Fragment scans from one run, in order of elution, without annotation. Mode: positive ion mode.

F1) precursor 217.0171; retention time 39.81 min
-----
157.0400 = 100.0
199.0520 = 54.2
155.0040 = 43.1
173.0368 = 40.6
175.0970 = 15.0
175.9915 = 9.0
189.2000 = 7.1
157.9831 = 7.0
111.1047 = 6.6
114.0868 = 3.9
148.9802 = 3.2
171.1016 = 2.3
-----

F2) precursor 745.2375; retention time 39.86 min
-----
460.3148 = 100.0
184.0543 = 61.0
727.6185 = 53.5
405.3110 = 48.1
406.2018 = 47.4
459.2947 = 45.7
726.8060 = 40.3
685.6072 = 36.2
461.3633 = 28.5
431.1241 = 25.6
432.3393 = 24.6
728.5996 = 22.7
686.5936 = 22.5
433.4431 = 22.2
660.1730 = 16.4
407.2698 = 16.0
434.3769 = 15.8
687.5723 = 13.4
604.9844 = 12.3
603.7444 = 10.5
733.5685 = 9.0
586.9650 = 8.9
671.4744 = 8.9
415.3950 = 8.2
462.9086 = 8.1
361.2756 = 7.7
535.5661 = 6.6
644.4849 = 6.3
623.3480 = 6.2
704.0482 = 6.0
662.5566 = 5.9
411.3861 = 5.8
629.5037 = 5.7
661.1220 = 5.5
669.5091 = 5.4
497.4430 = 5.4
-----

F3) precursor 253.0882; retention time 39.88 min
-----
235.1422 = 100.0
195.0761 = 55.1
210.9918 = 46.8
192.9459 = 32.0
59.0915 = 28.1
236.2217 = 16.9
196.1484 = 16.2
217.1266 = 6.0
169.0337 = 5.9
234.2567 = 5.9
207.1569 = 5.9
138.1208 = 5.8
177.0195 = 5.7
183.1990 = 5.5
197.0407 = 4.8
123.0631 = 4.4
165.1325 = 4.2
111.0470 = 4.2
179.1852 = 3.8
151.1261 = 3.7
137.1245 = 3.6
175.0993 = 3.4
140.1456 = 3.4
121.0016 = 3.2
189.2000 = 3.2
127.0239 = 3.1
178.2168 = 3.0
209.9737 = 3.0
109.0930 = 2.9
135.0854 = 2.6
211.9676 = 2.5
192.1265 = 2.2
133.0970 = 2.1
141.0384 = 2.1
139.1271 = 2.0
-----

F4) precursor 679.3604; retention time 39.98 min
-----
661.6660 = 100.0
662.5068 = 97.2
619.6050 = 83.5
623.3651 = 50.4
621.4472 = 36.1
660.8170 = 32.6
442.2603 = 30.5
643.6278 = 27.2
184.0726 = 26.3
605.5345 = 24.4
379.3575 = 22.6
633.5557 = 22.5
594.1727 = 21.1
397.3331 = 18.4
559.6482 = 16.7
485.5000 = 16.5
463.9786 = 16.5
538.9371 = 16.2
587.0032 = 15.6
603.5709 = 15.5
615.7078 = 15.5
659.5708 = 15.1
635.6471 = 14.7
547.5521 = 14.5
534.0049 = 14.1
595.1182 = 13.7
663.2490 = 13.6
525.6413 = 13.3
670.4952 = 13.1
543.0721 = 12.7
580.6209 = 12.6
561.2889 = 12.6
443.4853 = 12.5
612.2816 = 12.5
551.3074 = 11.9
465.2838 = 11.8
-----

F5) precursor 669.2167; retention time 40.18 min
-----
651.5566 = 100.0
356.3428 = 78.3
652.4949 = 61.3
611.6215 = 60.1
650.7158 = 52.2
584.2815 = 45.5
475.1522 = 33.9
545.6186 = 31.4
609.4971 = 30.5
610.9936 = 28.9
340.0581 = 27.1
373.1826 = 26.9
528.5019 = 26.1
295.2946 = 22.6
625.7359 = 21.9
566.0515 = 20.9
581.6174 = 20.8
342.6754 = 20.5
449.2177 = 20.5
544.5762 = 19.6
613.6104 = 17.9
357.1698 = 17.7
580.3066 = 16.4
283.1996 = 15.7
638.4587 = 14.9
347.2876 = 14.9
327.3505 = 14.4
541.3933 = 14.3
385.2627 = 14.1
534.7439 = 13.8
593.3810 = 13.4
409.3897 = 13.3
576.4414 = 12.4
532.3747 = 12.4
567.5786 = 12.2
533.2366 = 12.0
-----

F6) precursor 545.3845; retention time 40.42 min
-----
527.5533 = 100.0
485.5088 = 48.9
487.4428 = 39.2
509.6920 = 33.5
526.8906 = 29.2
489.4379 = 26.0
528.4397 = 24.4
457.4088 = 16.7
501.4950 = 14.8
508.7813 = 11.8
499.5232 = 11.4
510.4964 = 8.2
445.4512 = 7.9
486.4919 = 7.6
502.3398 = 7.4
335.9683 = 6.9
419.2394 = 6.7
516.4106 = 6.7
414.9887 = 6.5
513.4769 = 6.4
447.5125 = 6.4
488.4959 = 5.6
305.3065 = 5.5
398.4610 = 5.5
495.4696 = 5.2
517.7172 = 5.1
293.1874 = 5.0
473.3712 = 4.7
440.6504 = 4.6
469.4757 = 4.5
136.9502 = 4.3
377.4024 = 4.3
239.1689 = 4.2
220.2598 = 4.1
429.3820 = 3.9
504.5494 = 3.8
-----

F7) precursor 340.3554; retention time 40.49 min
-----
284.2995 = 100.0
268.2477 = 31.3
286.3068 = 30.5
322.2814 = 18.7
266.2906 = 11.4
267.2627 = 8.3
285.3254 = 6.9
280.2279 = 6.9
325.0718 = 6.0
323.3376 = 6.0
95.1061 = 5.6
248.2703 = 5.4
250.3110 = 4.2
97.1281 = 4.0
138.1761 = 3.9
125.1094 = 2.7
137.1066 = 2.2
110.1367 = 2.1
-----

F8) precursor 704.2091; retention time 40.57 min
-----
183.9837 = 100.0
669.1097 = 80.0
447.1794 = 56.7
431.0990 = 52.5
686.5848 = 51.9
685.5998 = 26.7
644.6362 = 21.2
446.2778 = 20.4
223.0092 = 17.6
687.5603 = 17.0
373.1630 = 16.0
371.1418 = 15.9
445.1521 = 15.7
297.0744 = 14.0
372.2101 = 13.1
619.6766 = 13.1
429.1324 = 12.6
510.4996 = 12.2
357.1969 = 12.0
185.1008 = 11.8
430.1995 = 10.5
642.5845 = 9.7
348.3625 = 9.4
646.6448 = 9.1
615.1105 = 8.6
555.4503 = 8.4
594.9758 = 7.9
645.9059 = 7.6
644.0215 = 7.5
652.9795 = 7.2
355.1051 = 6.6
379.4665 = 6.5
206.9503 = 6.5
674.0372 = 5.2
606.5810 = 5.1
343.1270 = 5.1
-----

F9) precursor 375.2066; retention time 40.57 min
-----
375.2075 = 100.0
319.1448 = 71.1
263.0825 = 17.5
-----

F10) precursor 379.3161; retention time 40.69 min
-----
361.3516 = 100.0
362.4203 = 11.3
151.1740 = 8.4
295.2527 = 8.3
239.0976 = 7.3
337.4042 = 7.0
323.3132 = 6.9
123.1103 = 6.6
109.0821 = 6.5
225.1109 = 6.5
233.2599 = 6.4
335.3865 = 5.3
267.2457 = 5.1
281.2648 = 5.0
321.1322 = 4.8
351.4224 = 4.6
191.1207 = 4.5
211.2559 = 4.4
317.1777 = 4.4
111.0365 = 4.3
193.2091 = 4.1
179.1494 = 3.6
309.3595 = 3.4
303.3737 = 3.4
155.1343 = 3.3
370.8104 = 3.1
95.1329 = 3.1
137.0437 = 3.1
269.2297 = 3.0
319.2957 = 2.8
253.2247 = 2.6
320.3410 = 2.6
349.0543 = 2.3
221.2047 = 2.3
324.3412 = 2.2
199.1285 = 2.1
-----

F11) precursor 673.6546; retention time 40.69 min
-----
348.3227 = 100.0
184.0729 = 72.1
529.3621 = 19.0
104.1062 = 12.5
379.8325 = 6.4
599.3495 = 6.0
412.8480 = 5.8
597.3674 = 5.7
128.9525 = 5.7
323.7582 = 5.6
410.7426 = 5.3
118.1049 = 5.2
139.9761 = 5.2
250.2358 = 4.9
638.3220 = 4.8
242.1072 = 4.6
396.2770 = 4.6
264.0338 = 4.4
123.9483 = 4.4
138.9774 = 4.4
305.9842 = 4.3
142.1260 = 4.2
-----

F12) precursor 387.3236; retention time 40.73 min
-----
201.0278 = 100.0
173.0233 = 11.1
219.0729 = 9.0
369.3605 = 6.5
243.1507 = 5.9
217.1935 = 2.8
-----

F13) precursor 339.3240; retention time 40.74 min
-----
339.3221 = 100.0
267.2678 = 43.8
95.0851 = 34.6
285.2784 = 30.3
109.1009 = 28.6
97.1007 = 25.0
123.1166 = 19.2
111.1164 = 17.2
137.1323 = 12.2
249.2569 = 10.0
151.1479 = 6.5
125.1321 = 4.0
135.1165 = 3.9
265.2527 = 3.9
247.2413 = 3.8
165.1634 = 3.6
149.1314 = 2.7
121.1009 = 2.5
322.3170 = 2.5
163.1478 = 2.2
139.1116 = 2.0
167.1429 = 1.8
153.1278 = 1.7
179.1787 = 1.7
304.3075 = 1.7
193.1946 = 1.5
177.1640 = 1.4
125.0962 = 1.4
321.2792 = 1.3
195.1741 = 1.3
191.1794 = 1.2
128.9524 = 1.2
153.1622 = 1.1
107.0852 = 1.0
321.3157 = 1.0
97.0651 = 1.0
-----

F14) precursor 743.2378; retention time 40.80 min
-----
313.2727 = 100.0
311.2571 = 97.1
431.2159 = 81.5
120.9657 = 68.1
433.2311 = 65.0
184.0728 = 60.9
459.2477 = 56.4
285.2421 = 50.7
405.2008 = 49.8
339.2885 = 48.8
559.4885 = 46.8
560.4949 = 22.3
195.0022 = 14.4
333.2383 = 11.2
684.4948 = 10.6
146.9816 = 7.5
558.4799 = 6.9
536.4833 = 3.9
489.9413 = 3.8
584.2649 = 3.8
172.1597 = 3.8
116.1530 = 3.6
-----

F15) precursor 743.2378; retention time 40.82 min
-----
431.3334 = 100.0
433.3519 = 73.8
459.3124 = 61.5
405.3102 = 43.4
683.7006 = 37.0
684.6125 = 28.1
725.6173 = 22.6
559.6608 = 12.8
311.3694 = 7.3
184.1168 = 6.0
685.5170 = 5.6
724.9141 = 5.0
658.1923 = 4.1
682.5654 = 4.0
560.5481 = 4.0
558.6469 = 3.6
333.3569 = 3.1
285.3136 = 2.6
601.3217 = 2.4
473.4907 = 2.4
615.7290 = 2.0
655.1697 = 2.0
-----

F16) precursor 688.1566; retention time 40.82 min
-----
400.9832 = 100.0
184.0729 = 74.3
415.0355 = 61.6
223.0634 = 43.0
355.0691 = 36.7
281.0509 = 31.3
149.0450 = 28.3
460.9481 = 27.8
489.0536 = 24.7
475.0008 = 20.4
359.0287 = 16.7
299.0602 = 15.2
341.0160 = 14.4
326.9633 = 13.0
418.9940 = 12.3
221.0835 = 12.1
128.9543 = 10.4
285.0110 = 10.3
147.0661 = 10.1
344.9759 = 9.4
239.0932 = 9.0
581.9889 = 7.2
166.9590 = 6.9
416.0121 = 6.6
354.0969 = 6.5
267.1316 = 6.4
684.4996 = 6.3
257.1762 = 6.1
203.0915 = 6.0
123.0864 = 6.0
203.0789 = 5.4
-----

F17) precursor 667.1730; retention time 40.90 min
-----
577.1805 = 100.0
651.1258 = 97.2
563.1473 = 18.9
649.6295 = 13.3
610.5197 = 13.0
489.2284 = 12.8
221.0555 = 12.3
622.5052 = 9.3
355.1201 = 8.7
429.2440 = 8.1
576.5217 = 7.4
648.7260 = 7.3
623.5047 = 5.5
609.6609 = 5.4
607.6595 = 4.1
611.5276 = 3.7
606.6993 = 3.4
575.6115 = 3.2
608.9302 = 3.1
631.5937 = 2.9
542.6399 = 2.6
651.9275 = 2.4
281.0312 = 2.1
-----

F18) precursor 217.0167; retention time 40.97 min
-----
157.0393 = 100.0
173.0975 = 75.9
155.0337 = 75.2
199.0798 = 66.2
115.0348 = 12.4
175.1004 = 12.0
129.1118 = 9.4
158.0943 = 7.9
198.2387 = 7.2
199.8712 = 6.3
122.8757 = 5.9
111.1473 = 4.3
175.9681 = 4.3
161.1350 = 4.3
121.0121 = 3.8
189.0983 = 3.6
133.1375 = 3.2
147.1394 = 2.1
140.9853 = 2.1
189.9958 = 2.0
-----

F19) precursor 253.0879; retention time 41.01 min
-----
235.1305 = 100.0
210.9641 = 79.9
195.0061 = 61.1
192.9573 = 43.0
59.0740 = 34.2
196.1811 = 31.0
236.1806 = 17.4
168.9809 = 15.2
217.2199 = 13.9
177.0929 = 9.8
138.1318 = 8.6
137.0136 = 8.0
207.2313 = 7.0
165.0922 = 6.1
123.1126 = 6.0
159.0823 = 5.9
209.2596 = 5.9
150.8703 = 5.5
153.1111 = 5.1
179.0439 = 4.5
139.0966 = 4.4
141.0683 = 4.2
211.9314 = 3.6
143.1898 = 3.2
125.1559 = 3.1
128.8296 = 3.0
225.2852 = 2.6
197.1225 = 2.6
194.1274 = 2.4
220.9514 = 2.4
95.0937 = 2.4
189.1989 = 2.4
218.1509 = 2.1
127.1013 = 2.1
-----

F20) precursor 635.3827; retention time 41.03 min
-----
579.3339 = 100.0
457.2601 = 32.3
513.3105 = 10.2
523.3771 = 5.3
401.2357 = 3.4
-----

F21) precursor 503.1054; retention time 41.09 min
-----
281.0506 = 100.0
149.0446 = 99.7
415.0362 = 62.5
299.0609 = 55.8
147.0654 = 45.6
344.9756 = 45.4
326.9650 = 43.3
221.0840 = 28.1
341.0170 = 23.0
359.0275 = 15.3
167.0553 = 10.6
391.2003 = 8.3
239.0945 = 7.1
363.1717 = 3.8
447.2642 = 3.6
399.0023 = 2.4
128.9532 = 2.1
-----

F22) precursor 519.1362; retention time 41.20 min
-----
501.5706 = 100.0
503.2620 = 65.2
500.5902 = 38.1
429.1918 = 24.6
463.3219 = 21.0
459.3128 = 17.7
502.5182 = 17.3
461.5429 = 12.5
281.0783 = 11.3
353.4282 = 11.1
415.1213 = 9.8
483.4242 = 9.8
299.1294 = 8.8
434.3111 = 8.7
431.2451 = 7.9
125.0874 = 7.3
443.2830 = 6.9
475.3371 = 6.7
473.4408 = 6.4
393.2722 = 6.0
295.1123 = 5.7
457.5032 = 5.6
417.2282 = 5.6
419.3517 = 5.1
477.5133 = 5.1
507.4138 = 5.0
345.4065 = 4.5
359.3899 = 4.5
209.2050 = 4.3
407.3897 = 4.3
402.4189 = 4.2
445.2798 = 4.1
364.4133 = 4.0
373.3750 = 4.0
179.2080 = 4.0
389.4326 = 3.7
-----

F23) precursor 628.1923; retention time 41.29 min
-----
314.3410 = 100.0
315.3445 = 14.2
355.0692 = 13.3
452.9742 = 6.7
281.0503 = 3.8
223.0635 = 2.6
285.0107 = 2.2
-----

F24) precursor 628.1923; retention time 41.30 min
-----
314.3550 = 100.0
355.0721 = 78.8
577.1363 = 22.8
315.3232 = 21.1
371.0920 = 12.6
610.5656 = 4.5
579.1505 = 3.9
611.5306 = 3.7
445.2613 = 3.6
609.6742 = 2.2
-----

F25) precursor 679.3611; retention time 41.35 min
-----
662.5578 = 100.0
594.2653 = 60.8
661.6648 = 50.7
661.0393 = 49.4
623.4042 = 48.5
621.5262 = 36.8
619.7009 = 34.0
184.0074 = 24.8
595.3017 = 23.4
591.5872 = 18.6
605.6489 = 18.4
618.6056 = 16.6
620.5395 = 15.2
670.1601 = 15.2
597.1825 = 15.2
616.8724 = 13.9
644.7866 = 13.8
519.3880 = 12.1
635.5021 = 11.1
343.3313 = 9.7
536.1592 = 9.7
455.9018 = 9.4
545.4202 = 9.4
567.4614 = 9.0
294.2602 = 9.0
289.2586 = 8.7
309.3686 = 8.7
482.4397 = 8.5
327.1885 = 8.4
657.5198 = 8.3
537.3522 = 8.2
549.4917 = 8.1
491.4231 = 8.0
478.3711 = 7.9
579.4348 = 7.8
592.5371 = 7.4
-----

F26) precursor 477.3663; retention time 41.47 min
-----
459.4360 = 100.0
460.4084 = 44.8
419.4138 = 22.7
417.3059 = 16.9
421.3074 = 14.2
393.0110 = 12.0
431.3690 = 10.9
392.1493 = 7.5
458.7903 = 7.3
441.5130 = 7.1
279.2130 = 6.2
435.4506 = 5.9
401.4691 = 5.9
434.1800 = 5.7
389.0930 = 5.4
353.3694 = 5.1
323.2877 = 4.5
337.1922 = 4.5
437.8757 = 3.9
391.3967 = 3.9
364.4358 = 3.7
295.1093 = 3.6
357.4013 = 3.6
432.9106 = 3.5
445.3972 = 3.5
348.8606 = 3.5
375.4172 = 3.4
365.2822 = 3.3
335.3399 = 3.1
305.2363 = 3.1
286.3254 = 3.1
449.4585 = 3.0
151.1355 = 2.9
241.1312 = 2.8
461.1186 = 2.8
111.0794 = 2.8
-----

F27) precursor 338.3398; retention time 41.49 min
-----
321.3203 = 100.0
320.2860 = 36.1
254.1874 = 31.9
268.2811 = 28.1
226.1995 = 21.9
240.1880 = 18.4
282.3347 = 16.9
212.1472 = 12.3
198.1476 = 11.4
111.0372 = 8.9
184.1516 = 8.0
296.3296 = 7.4
170.0682 = 4.9
81.0318 = 4.4
109.1363 = 4.0
95.0395 = 3.8
125.1080 = 3.7
137.0791 = 3.7
83.0438 = 3.6
294.2469 = 3.5
265.2461 = 3.3
302.3649 = 3.2
114.0185 = 3.0
223.2466 = 3.0
279.3036 = 2.7
205.1787 = 2.5
219.1608 = 2.5
278.2101 = 2.1
124.1574 = 2.0
-----

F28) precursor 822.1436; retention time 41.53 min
-----
184.0729 = 100.0
639.4887 = 18.2
339.2900 = 10.0
316.2189 = 8.2
763.4941 = 8.2
765.5233 = 8.2
638.4832 = 7.6
340.2950 = 7.4
685.0223 = 7.2
337.6962 = 6.7
462.2476 = 6.6
412.8273 = 6.4
515.7345 = 6.3
146.1024 = 6.3
429.9875 = 6.0
537.3300 = 5.8
649.9958 = 5.6
155.8446 = 5.5
-----

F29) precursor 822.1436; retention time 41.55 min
-----
804.7999 = 100.0
763.6030 = 68.8
803.6237 = 35.5
762.5225 = 30.0
715.2068 = 25.8
184.0561 = 18.5
339.3466 = 16.2
627.1363 = 16.0
748.1421 = 15.2
637.6564 = 13.9
628.1002 = 13.7
483.3853 = 12.4
761.4863 = 11.9
724.6299 = 11.7
699.0927 = 11.1
386.3263 = 10.4
340.3194 = 9.0
603.7266 = 8.6
639.5063 = 8.6
733.7865 = 8.5
518.4626 = 8.4
805.6403 = 8.3
723.6092 = 8.2
778.2272 = 8.0
604.4160 = 8.0
385.2633 = 7.6
734.6183 = 6.8
779.6712 = 6.5
649.6376 = 6.5
786.7220 = 5.8
717.9133 = 5.7
732.0972 = 5.6
431.3563 = 5.1
586.3461 = 5.1
405.3593 = 4.6
585.5074 = 4.5
-----

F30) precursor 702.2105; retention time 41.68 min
-----
184.0887 = 100.0
429.0866 = 61.2
445.2436 = 49.8
371.1194 = 45.5
667.2588 = 39.7
355.1273 = 28.9
684.6246 = 26.8
685.4984 = 21.7
683.7122 = 18.9
519.1952 = 17.0
297.0281 = 15.2
223.1119 = 12.0
686.1425 = 11.7
622.2778 = 10.5
364.3747 = 9.8
643.7443 = 9.2
281.0004 = 8.6
642.4838 = 8.3
484.2573 = 8.2
617.2418 = 7.8
207.0017 = 7.2
666.0736 = 6.7
693.9434 = 6.5
651.2379 = 6.5
341.0660 = 6.3
644.4974 = 6.3
632.5246 = 6.1
339.2736 = 5.8
503.3658 = 5.7
540.5587 = 4.4
299.0341 = 4.3
656.9319 = 4.0
604.6368 = 4.0
641.5671 = 3.7
626.4978 = 3.7
671.9479 = 3.6
-----

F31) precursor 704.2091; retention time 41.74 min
-----
184.0171 = 100.0
686.6270 = 66.5
669.1931 = 35.2
447.1617 = 29.2
431.2164 = 26.5
685.6148 = 15.7
446.2881 = 15.0
430.1470 = 13.4
445.3072 = 12.8
357.1577 = 12.7
660.2350 = 11.3
373.2213 = 10.3
185.1086 = 9.7
619.3730 = 9.6
687.6960 = 9.1
614.6854 = 9.1
521.3060 = 8.3
371.3588 = 8.2
223.0227 = 7.2
646.6328 = 6.9
653.4615 = 6.7
519.4124 = 6.6
225.0784 = 5.6
668.1661 = 5.2
673.3389 = 5.0
530.6025 = 4.9
643.6564 = 4.8
645.8667 = 4.8
224.0689 = 4.7
372.2398 = 4.4
285.2164 = 4.3
473.3321 = 4.2
356.1708 = 4.2
440.2740 = 4.1
515.1447 = 4.0
643.0499 = 4.0
-----

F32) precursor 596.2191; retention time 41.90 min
-----
519.1681 = 100.0
579.5752 = 15.5
578.7393 = 9.3
503.2310 = 7.3
371.1696 = 5.8
577.8621 = 3.6
535.5566 = 3.6
-----

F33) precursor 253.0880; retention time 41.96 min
-----
168.9837 = 100.0
196.1688 = 69.5
108.9262 = 42.7
236.1999 = 32.5
116.9679 = 26.9
229.9225 = 26.5
195.0354 = 23.0
193.0021 = 19.0
178.1579 = 18.4
239.9187 = 18.3
235.1683 = 16.0
211.0285 = 11.9
139.1117 = 11.4
235.2186 = 10.7
150.9561 = 10.2
98.0954 = 9.7
132.9630 = 9.3
235.1254 = 8.0
-----

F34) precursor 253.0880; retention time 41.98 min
-----
235.1432 = 100.0
210.9462 = 65.6
195.0007 = 56.0
193.0358 = 43.7
59.0663 = 25.6
236.2426 = 19.3
196.0942 = 16.7
217.2439 = 14.5
207.1270 = 9.8
138.1180 = 8.9
168.9526 = 7.5
126.9541 = 6.1
165.1029 = 5.6
122.9682 = 5.5
178.0843 = 5.2
137.0868 = 4.8
125.0862 = 4.0
141.0887 = 3.7
175.1239 = 3.4
139.0860 = 3.4
225.2370 = 3.2
147.0153 = 3.0
192.0096 = 3.0
234.1352 = 2.9
151.1190 = 2.9
128.8798 = 2.7
197.1709 = 2.5
182.9190 = 2.4
111.1416 = 2.3
156.0476 = 2.2
133.0644 = 2.2
149.1021 = 2.2
179.1269 = 2.1
-----

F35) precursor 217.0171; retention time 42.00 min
-----
157.0568 = 100.0
198.9996 = 77.5
154.9928 = 46.3
173.0783 = 36.7
175.0407 = 9.7
129.0316 = 9.4
176.0307 = 7.0
111.0419 = 7.0
161.0830 = 6.4
147.0060 = 4.1
157.9987 = 4.0
115.1128 = 3.3
125.0738 = 3.0
181.1644 = 3.0
159.0840 = 3.0
194.0750 = 2.6
197.0941 = 2.0
-----

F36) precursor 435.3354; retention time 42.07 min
-----
417.4159 = 100.0
141.1110 = 38.1
291.1817 = 37.4
377.4488 = 32.3
290.2328 = 26.9
277.1978 = 26.9
276.1422 = 26.5
142.1306 = 26.2
127.0395 = 23.7
128.0530 = 18.6
322.9673 = 17.3
418.4908 = 16.1
275.1715 = 15.6
375.2786 = 14.3
295.2151 = 13.7
289.1496 = 13.0
294.1794 = 12.5
86.1186 = 12.1
309.2312 = 10.5
393.3900 = 10.3
143.1852 = 9.8
308.2373 = 9.7
99.1332 = 9.1
369.4237 = 7.3
100.0809 = 6.5
333.3580 = 5.6
389.4209 = 5.4
149.0226 = 5.4
151.0808 = 5.3
321.2159 = 5.3
307.2913 = 5.1
416.4879 = 5.1
109.0901 = 4.8
379.4290 = 4.6
129.0920 = 4.6
407.4437 = 4.3
-----

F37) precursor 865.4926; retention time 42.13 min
-----
509.2709 = 100.0
463.2894 = 48.9
510.2616 = 20.4
464.2612 = 8.8
527.3452 = 4.7
847.5047 = 4.3
481.3124 = 4.2
848.6124 = 2.8
-----

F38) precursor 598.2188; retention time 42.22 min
-----
521.1961 = 100.0
580.5632 = 15.7
581.5366 = 9.0
520.2681 = 7.8
579.4901 = 6.0
505.2303 = 4.6
313.3805 = 4.2
299.0735 = 2.6
373.1475 = 2.5
341.1978 = 2.4
297.1484 = 2.3
563.3861 = 2.3
537.5346 = 2.2
-----

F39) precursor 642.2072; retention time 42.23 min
-----
355.0691 = 100.0
237.0789 = 51.2
281.0504 = 28.2
341.0173 = 16.6
223.0634 = 13.7
285.0092 = 11.4
266.9989 = 10.4
299.0603 = 9.0
221.0840 = 8.1
359.0298 = 7.2
371.1011 = 7.1
158.2036 = 4.6
306.1767 = 4.2
502.6896 = 4.1
155.1558 = 4.1
261.7160 = 3.9
111.9722 = 3.9
247.1504 = 3.3
174.1376 = 3.0
174.1420 = 2.9
-----

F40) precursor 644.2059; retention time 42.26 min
-----
595.0527 = 100.0
373.0690 = 35.7
357.0595 = 31.0
447.1460 = 28.2
371.0786 = 18.8
355.0738 = 18.2
609.1204 = 17.6
372.0995 = 14.6
356.1242 = 14.2
445.1448 = 8.4
222.9406 = 8.2
446.1510 = 6.7
579.1249 = 6.3
224.9718 = 6.3
593.5331 = 5.1
223.9816 = 4.0
431.1708 = 3.4
595.7150 = 3.4
626.6041 = 2.6
627.6004 = 2.4
625.7584 = 2.2
207.0531 = 2.1
-----

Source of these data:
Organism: Homo sapiens
Instrument: LTQ Orbitrap Velos
Preparation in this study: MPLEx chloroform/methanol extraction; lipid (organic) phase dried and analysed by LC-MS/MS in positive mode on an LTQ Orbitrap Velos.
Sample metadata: method: lipidomics, positive mode; time: 24 hours; material: Calu-3 2B4 cells; treatment: mock infection
Study: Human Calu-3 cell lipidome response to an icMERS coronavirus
